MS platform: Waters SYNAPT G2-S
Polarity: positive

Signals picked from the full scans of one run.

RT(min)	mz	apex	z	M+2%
4.63	529.9464	1.1e4	3	-
4.63	439.2250	4.9e3	-	-
4.63	189.0330	4.7e3	-	-
4.63	179.0484	4.3e3	-	-
4.63	271.1163	3.7e3	-	-
4.63	805.3988	3.5e3	-	-
4.63	827.3842	2.8e3	-	-
4.63	304.1749	2.7e3	-	-
4.63	637.3306	2.3e3	-	-
4.63	357.3829	1.9e3	-	-
4.63	165.9116	1.4e3	-	-
4.63	471.2496	1.1e3	-	-
4.63	414.2347	1.0e3	-	-
4.63	233.0592	9.7e2	-	-
4.69	428.0349	1.5e4	1	-
4.69	528.8211	1.3e4	2	-
4.69	410.5673	1.2e4	3	-
4.69	519.0901	7.9e3	2	-
4.69	626.3371	6.8e3	-	-
4.69	346.8808	5.7e3	-	-
4.69	686.7948	4.8e3	-	-
4.69	530.0853	3.7e3	2	-
4.69	523.5682	3.7e3	-	-
4.69	545.5505	2.6e3	-	-
4.69	537.2747	1.9e3	-	-
4.69	633.3019	1.7e3	-	-
4.69	288.1919	1.6e3	-	-
4.69	520.0878	1.3e3	-	-
4.69	444.2430	1.2e3	-	-
4.77	344.1041	3.8e3	-	-
4.77	610.2785	3.3e3	-	-
4.77	659.3215	3.2e3	-	-
4.77	620.7571	3.1e3	2	-
4.77	378.1103	1.9e3	-	-
4.77	611.3238	1.7e3	-	-
4.77	633.3140	1.7e3	-	-
4.77	247.0745	1.6e3	-	-
4.77	542.0985	1.5e3	-	-
4.77	529.2501	1.4e3	-	-
4.77	258.1437	1.2e3	-	-
4.77	268.9098	1.2e3	-	-
4.77	172.0612	1.1e3	-	-
4.77	570.2819	1.0e3	-	-
4.77	644.3088	9.8e2	-	-
4.83	334.1847	9.4e3	-	-
4.83	556.2162	5.6e3	-	-
4.83	468.2427	5.4e3	-	-
4.83	497.1359	4.7e3	-	-
4.83	563.0765	4.5e3	-	-
4.83	645.2977	2.9e3	-	-
4.83	218.0765	2.3e3	-	-
4.83	646.3177	2.3e3	-	-
4.83	490.2229	2.1e3	-	-
4.83	250.0636	1.8e3	-	-
4.83	430.2113	1.5e3	-	-
4.83	279.1333	1.4e3	-	-
4.91	147.0555	8.4e3	-	-
4.91	350.1005	7.3e3	1	-
4.91	453.1422	7.0e3	1	-
4.91	275.0690	6.4e3	1	-
4.91	477.1223	2.2e3	-	-
4.91	183.1491	2.0e3	-	-
4.91	408.2319	1.9e3	-	-
4.91	195.9120	1.8e3	-	-
4.91	645.2862	1.7e3	-	-
4.91	465.2515	1.7e3	-	-
4.91	523.2535	1.2e3	-	-
4.91	542.2786	1.1e3	-	-
4.91	491.0955	1.1e3	-	-
4.97	459.1465	1.4e4	1	-
4.97	648.2938	1.4e4	1	-
4.97	294.5980	1.3e4	-	-
4.97	116.0711	8.6e3	-	-
4.97	209.0896	6.1e3	-	-
4.97	286.0849	6.0e3	-	-
4.97	382.1786	6.0e3	-	-
4.97	278.0559	5.4e3	-	-
4.97	541.0955	4.8e3	-	-
4.97	626.3108	4.5e3	1	-
4.97	422.0999	4.1e3	-	-
4.97	284.1358	3.1e3	-	-
4.97	562.2916	2.5e3	-	-
4.97	100.0761	2.0e3	-	-
4.97	262.1503	1.6e3	-	-
4.97	573.2844	1.3e3	-	-
4.97	507.2660	1.2e3	-	-
4.97	187.1072	1.2e3	-	-
4.97	541.2600	1.1e3	-	-
4.97	581.2630	1.0e3	-	-
4.97	232.1400	9.8e2	-	-
5.04	551.2995	6.7e3	2	-
5.04	114.0918	3.0e3	-	-
5.04	290.1439	2.3e3	-	-
5.04	486.2329	1.3e3	-	-
5.04	196.0941	1.2e3	-	-
5.04	317.8527	9.0e2	-	-
5.12	304.1607	7.4e3	-	-
5.12	283.1243	4.2e3	-	-
5.12	132.1024	3.3e3	-	-
5.12	407.2264	3.3e3	-	-
5.12	490.2659	2.8e3	-	-
5.12	326.2064	2.2e3	-	-
5.12	703.3327	1.9e3	-	-
5.12	391.2015	1.8e3	-	-
5.12	276.1656	1.1e3	-	-
5.18	260.1714	4.3e3	-	-
5.18	427.1923	3.1e3	-	-
5.18	431.2352	2.2e3	-	-
5.18	340.1005	1.9e3	-	-
5.18	474.2528	1.5e3	-	-
5.18	225.1093	1.5e3	-	-
5.18	710.3404	1.4e3	-	-
5.18	501.2681	1.2e3	-	-
5.26	555.2851	3.3e3	-	-
5.26	442.7453	2.6e3	-	-
5.26	589.2923	1.9e3	-	-
5.26	381.1126	1.8e3	-	-
5.26	647.3248	1.4e3	-	-
5.26	690.3299	1.3e3	-	-
5.32	283.1745	1.2e4	-	-
5.32	279.6855	1.0e4	-	-
5.32	204.0606	5.1e3	-	-
5.32	468.2444	4.1e3	-	-
5.32	343.1354	3.7e3	-	-
5.32	487.2529	2.4e3	-	-
5.32	383.2280	2.0e3	-	-
5.32	662.3287	1.7e3	-	-
5.32	577.2878	1.3e3	-	-
5.32	391.1925	1.3e3	-	-
5.41	829.4258	1.3e4	-	-
5.41	658.8343	1.1e4	2	-
5.41	829.7618	9.4e3	-	-
5.41	480.2386	5.5e3	-	-
5.41	232.1541	5.0e3	-	-
5.41	250.0929	4.4e3	-	-
5.41	528.7673	3.5e3	-	-
5.41	628.3008	3.0e3	-	-
5.41	468.2806	2.9e3	-	-
5.41	553.2592	2.8e3	-	-
5.41	158.0966	1.8e3	-	-
5.41	608.9518	1.3e3	3	-
5.41	636.2992	1.2e3	-	-
5.41	208.9432	1.2e3	-	-
5.41	501.2467	1.2e3	-	-
5.47	590.3031	6.9e3	-	-
5.47	494.2559	6.3e3	-	-
5.47	786.7289	2.3e3	-	-
5.47	445.1368	1.7e3	-	-
5.47	609.2937	1.6e3	-	-
5.47	694.3445	1.2e3	-	-
5.47	511.2414	9.1e2	-	-
5.53	664.7815	1.5e4	2	-
5.53	654.3339	1.1e4	-	-
5.53	687.7702	8.0e3	-	-
5.53	654.5865	6.5e3	-	-
5.53	242.6413	4.6e3	-	-
5.53	246.1231	3.9e3	-	-
5.53	640.3318	3.6e3	-	-
5.53	633.3290	3.6e3	-	-
5.53	484.2741	3.5e3	-	-
5.53	531.2690	2.7e3	-	-
5.53	302.1595	2.6e3	-	-
5.53	588.2884	1.9e3	-	-
5.53	540.2708	1.7e3	-	-
5.53	600.2894	1.7e3	-	-
5.53	520.2542	9.4e2	-	-
5.61	295.0931	1.1e4	-	-
5.61	582.2993	4.5e3	-	-
5.61	491.2455	2.5e3	-	-
5.61	564.7777	2.2e3	-	-
5.61	521.2654	2.2e3	-	-
5.61	662.3386	1.9e3	-	-
5.61	512.2623	1.9e3	-	-
5.61	545.2709	1.7e3	-	-
5.61	475.2547	1.6e3	-	-
5.61	104.0092	1.6e3	-	-
5.61	502.2407	1.3e3	-	-
5.61	604.2994	1.3e3	-	-
5.68	320.0782	1.4e4	-	-
5.68	492.1452	1.1e4	-	-
5.68	357.2485	8.2e3	1	-
5.68	409.2136	4.2e3	-	-
5.68	681.3521	3.3e3	-	-
5.68	533.2848	2.3e3	-	-
5.68	393.2091	2.2e3	-	-
5.68	151.9500	1.1e3	-	-
5.68	629.3210	8.0e2	-	-
5.76	283.1748	1.1e4	-	-
5.76	278.0564	7.3e3	-	-
5.76	116.0710	6.4e3	-	-
5.76	591.3018	1.3e3	-	-
5.76	109.9592	1.3e3	-	-
5.82	824.1069	1.1e4	1	-
5.82	439.5168	1.1e4	2	-
5.82	431.5303	8.7e3	2	-
5.82	840.0782	8.7e3	-	-
5.82	493.0186	6.4e3	-	-
5.82	477.0462	6.4e3	1	-
5.82	412.5578	5.1e3	2	-
5.82	447.5040	4.3e3	-	-
5.82	561.2812	2.9e3	-	-
5.82	550.2732	2.7e3	-	-
5.82	103.9560	2.7e3	-	-
5.82	583.2635	2.6e3	-	-
5.82	572.2741	2.3e3	-	-
5.82	788.1626	2.1e3	-	-
5.82	257.1024	2.0e3	-	-
5.82	149.9529	1.7e3	-	-
5.82	107.9603	1.6e3	-	-
5.82	450.5035	1.4e3	-	-
5.91	494.0167	1.1e4	-	-
5.91	493.7655	1.0e4	2	-
5.91	369.2485	3.5e3	-	-
5.91	105.9634	2.5e3	-	-
5.91	458.4898	1.5e3	-	-
5.91	444.5136	1.5e3	-	-
5.91	362.0103	1.4e3	-	-
5.91	489.2568	1.3e3	-	-
5.91	575.0237	1.1e3	-	-
5.91	121.9581	1.0e3	-	-
5.91	603.3027	9.5e2	-	-
5.91	495.2497	9.3e2	-	-
5.97	263.1386	9.0e3	1	-
5.97	594.2529	5.2e3	-	-
5.97	240.8823	2.4e3	-	-
5.97	603.4499	1.7e3	-	-
5.97	144.9821	1.7e3	-	-
5.97	217.8599	1.6e3	-	-
5.97	256.8530	1.4e3	-	-
5.97	242.8795	1.4e3	-	-
5.97	213.1090	1.1e3	-	-
5.97	658.3065	9.5e2	-	-
5.97	155.9739	8.9e2	-	-
6.03	678.2831	3.3e3	-	-
6.03	601.3312	3.1e3	1	-
6.03	471.2227	2.6e3	-	-
6.03	645.2941	1.9e3	-	-
6.03	290.1586	1.7e3	-	-
6.03	485.0142	1.5e3	-	-
6.03	105.9541	1.5e3	-	-
6.03	193.9299	1.3e3	-	-
6.03	110.0092	1.1e3	-	-
6.03	258.8527	1.1e3	-	-
6.11	435.2036	1.3e4	-	-
6.11	684.6744	6.7e3	3	-
6.11	585.7915	4.6e3	-	-
6.11	188.0731	4.3e3	-	-
6.11	455.1216	4.0e3	-	-
6.11	453.0779	3.9e3	-	-
6.11	238.8838	2.8e3	-	-
6.11	254.8562	2.2e3	-	-
6.11	580.2654	1.6e3	-	-
6.11	125.9866	1.5e3	-	-
6.11	216.9128	1.0e3	-	-
6.11	217.1047	8.8e2	-	-
6.17	457.1107	7.2e3	-	-
6.17	433.2464	6.6e3	-	-
6.17	141.9589	5.3e3	-	-
6.17	206.1516	4.9e3	-	-
6.17	423.2184	2.7e3	-	-
6.17	139.9882	2.1e3	-	-
6.17	220.9342	2.0e3	-	-
6.17	350.8908	1.9e3	-	-
6.17	564.2730	1.8e3	-	-
6.17	100.9574	1.4e3	-	-
6.17	515.2593	1.1e3	-	-
6.17	150.9147	9.7e2	-	-
6.26	186.9001	6.2e3	-	-
6.26	198.9398	4.0e3	-	-
6.26	201.8871	3.8e3	-	-
6.26	191.9405	3.6e3	-	-
6.26	302.8193	3.3e3	-	-
6.26	262.8615	3.2e3	-	-
6.26	286.8462	2.7e3	-	-
6.26	202.8946	2.6e3	-	-
6.26	136.9314	2.5e3	-	-
6.26	188.9177	2.4e3	-	-
6.26	591.2763	2.1e3	-	-
6.26	280.8708	2.1e3	-	-
6.26	347.8163	2.1e3	-	-
6.26	194.8940	1.9e3	-	-
6.26	258.8860	1.8e3	-	-
6.26	111.9688	1.7e3	-	-
6.26	218.9105	1.6e3	-	-
6.26	228.8944	1.4e3	-	-
6.26	332.8510	1.4e3	-	-
6.26	245.8649	1.3e3	-	-
6.26	412.8612	1.3e3	-	-
6.26	219.8973	1.1e3	-	-
6.26	244.8669	1.1e3	-	-
6.26	258.9425	9.4e2	-	-
6.32	320.2171	8.3e3	-	-
6.32	246.8618	6.3e3	-	-
6.32	170.9277	4.4e3	-	-
6.32	282.9041	4.3e3	-	-
6.32	344.8739	3.9e3	-	-
6.32	156.8898	3.9e3	-	-
6.32	137.9878	2.6e3	-	-
6.32	186.9225	2.4e3	-	-
6.32	229.8930	2.3e3	-	-
6.32	218.8673	2.3e3	-	-
6.32	288.9210	2.2e3	-	-
6.32	140.9176	2.0e3	-	-
6.32	376.8447	1.7e3	-	-
6.32	251.1596	1.7e3	-	-
6.32	360.8477	1.6e3	-	-
6.32	112.9673	1.5e3	-	-
6.32	330.8479	1.5e3	-	-
6.32	392.8181	1.4e3	-	-
6.32	158.9274	1.3e3	-	-
6.32	298.8763	1.2e3	-	-
6.32	174.9004	1.1e3	-	-
6.40	279.8638	1.7e3	-	-
6.40	331.8451	1.6e3	-	-
6.40	318.2009	1.4e3	-	-
6.40	646.2679	1.2e3	-	-
6.40	399.6237	1.2e3	-	-
6.40	131.9303	9.3e2	-	-
6.47	511.2954	6.0e3	-	-
6.47	171.1494	6.0e3	-	-
6.47	188.1757	5.1e3	-	-
6.47	266.1603	3.3e3	-	-
6.47	298.1864	2.8e3	-	-
6.47	239.1138	2.6e3	-	-
6.47	237.1339	2.1e3	-	-
6.47	632.3012	2.1e3	-	-
6.47	249.1349	1.7e3	-	-
6.47	782.3711	1.1e3	-	-
6.53	328.6938	9.6e3	-	-
6.53	215.1252	6.1e3	-	-
6.53	632.3177	2.5e3	-	-
6.53	759.7266	2.4e3	3	-
6.53	288.2016	2.3e3	-	-
6.53	484.7510	2.1e3	-	-
6.53	474.2340	2.0e3	-	-
6.53	782.3853	2.0e3	-	-
6.53	386.2151	1.9e3	-	-
6.53	661.3250	1.7e3	-	-
6.53	771.3381	1.5e3	-	-
6.61	307.0794	5.8e3	-	-
6.61	433.2478	4.9e3	-	-
6.61	517.2679	2.5e3	-	-
6.61	485.2488	2.5e3	-	-
6.61	360.1872	1.8e3	-	-
6.61	404.1717	1.7e3	-	-
6.61	653.7842	1.2e3	-	-
6.67	678.2881	8.1e3	1	-
6.67	303.1080	4.7e3	-	-
6.67	603.2720	3.2e3	-	-
6.67	130.9667	2.9e3	-	-
6.67	701.8192	2.6e3	2	-
6.67	788.8798	2.4e3	2	-
6.67	617.3608	2.3e3	-	-
6.67	779.3442	1.8e3	-	-
6.67	713.3219	1.6e3	-	-
6.67	766.3547	1.6e3	-	-
6.67	615.3104	1.4e3	-	-
6.76	505.7739	8.4e3	2	-
6.76	527.7587	8.1e3	-	-
6.76	642.2975	2.0e3	-	-
6.76	656.3334	1.2e3	-	-
6.76	680.3243	1.1e3	-	-
6.82	279.0927	9.6e3	-	-
6.82	190.9332	4.4e3	-	-
6.82	533.2756	4.2e3	-	-
6.82	525.2615	3.1e3	-	-
6.82	521.0718	1.9e3	-	-
6.82	208.9435	1.3e3	-	-
6.82	845.3912	1.2e3	-	-
6.90	630.7236	7.7e3	-	-
6.90	250.1433	4.9e3	-	-
6.90	526.2687	3.3e3	-	-
6.90	547.1722	2.5e3	-	-
6.90	818.3872	2.4e3	-	-
6.90	688.3290	1.7e3	-	-
6.90	636.3087	1.4e3	-	-
6.90	742.3400	1.2e3	-	-
6.96	563.2201	7.2e3	-	-
6.96	519.2686	6.3e3	-	-
6.96	587.3112	4.9e3	-	-
6.96	689.1658	3.0e3	-	-
6.96	346.2216	2.9e3	-	-
6.96	659.3243	2.4e3	-	-
6.96	301.0741	2.2e3	-	-
6.96	684.2088	1.9e3	-	-
6.96	673.3180	1.6e3	-	-
6.96	195.9118	1.6e3	-	-
6.96	628.2774	1.3e3	-	-
6.96	707.3130	1.3e3	-	-
7.02	285.1224	9.3e3	-	-
7.02	681.3482	9.1e3	-	-
7.02	712.3629	4.9e3	-	-
7.02	516.7600	3.3e3	-	-
7.02	673.3457	3.0e3	-	-
7.02	793.7788	2.4e3	-	-
7.02	692.3215	1.8e3	-	-
7.02	779.3709	1.5e3	-	-
7.02	770.3440	1.3e3	-	-
7.11	292.2009	1.1e4	-	-
7.11	537.2656	5.4e3	-	-
